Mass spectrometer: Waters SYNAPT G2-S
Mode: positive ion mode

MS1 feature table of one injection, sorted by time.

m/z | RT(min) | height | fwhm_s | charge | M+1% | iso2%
261.110 | 9.66 | 1.6e3 | 294 | - | - | -
174.128 | 9.66 | 9.2e2 | 269 | - | - | -
271.151 | 9.66 | 8.1e2 | 206 | - | - | -
200.863 | 9.66 | 8.0e2 | 76 | - | - | -
446.888 | 9.66 | 6.6e2 | 51 | - | - | -
285.131 | 9.66 | 4.6e2 | 198 | - | - | -
217.081 | 9.66 | 3.3e2 | 119 | - | - | -
277.177 | 9.66 | 3.2e2 | 84 | - | - | -
130.159 | 9.66 | 3.0e2 | 24 | - | - | -
325.234 | 9.66 | 2.9e2 | 33 | - | - | -
335.254 | 9.66 | 2.8e2 | 16 | - | - | -
592.811 | 9.66 | 2.8e2 | 59 | - | - | -
351.153 | 9.66 | 2.7e2 | 60 | - | - | -
259.093 | 9.66 | 2.6e2 | 48 | - | - | -
182.894 | 9.66 | 2.3e2 | 40 | - | - | -
172.153 | 9.66 | 2.3e2 | 60 | - | - | -
342.868 | 9.66 | 2.0e2 | 44 | - | - | -
389.250 | 9.66 | 1.9e2 | 44 | - | - | -
110.060 | 9.66 | 1.9e2 | 23 | - | - | -
261.131 | 9.72 | 1.3e3 | 106 | - | - | -
250.177 | 9.72 | 1.1e3 | 33 | - | - | -
360.244 | 9.72 | 1.0e3 | 60 | - | - | -
270.278 | 9.72 | 6.4e2 | 28 | - | - | -
566.888 | 9.72 | 6.0e2 | 92 | - | - | -
231.121 | 9.72 | 5.8e2 | 147 | - | - | -
294.939 | 9.72 | 5.2e2 | 44 | - | - | -
357.204 | 9.72 | 4.8e2 | 16 | - | - | -
336.838 | 9.72 | 4.1e2 | 52 | - | - | -
151.124 | 9.72 | 3.6e2 | 106 | - | - | -
456.835 | 9.72 | 3.3e2 | 108 | - | - | -
225.109 | 9.72 | 3.0e2 | 64 | - | - | -
410.858 | 9.72 | 2.7e2 | 28 | - | - | -
329.158 | 9.72 | 2.6e2 | 64 | - | - | -
165.102 | 9.72 | 2.3e2 | 80 | - | - | -
610.183 | 9.72 | 2.1e2 | 33 | - | - | -
121.076 | 9.72 | 1.7e2 | 28 | - | - | -
362.926 | 9.80 | 1.5e3 | 131 | - | - | -
252.876 | 9.80 | 9.9e2 | 84 | - | - | -
331.208 | 9.80 | 8.0e2 | 96 | - | - | -
343.131 | 9.80 | 7.6e2 | 28 | - | - | -
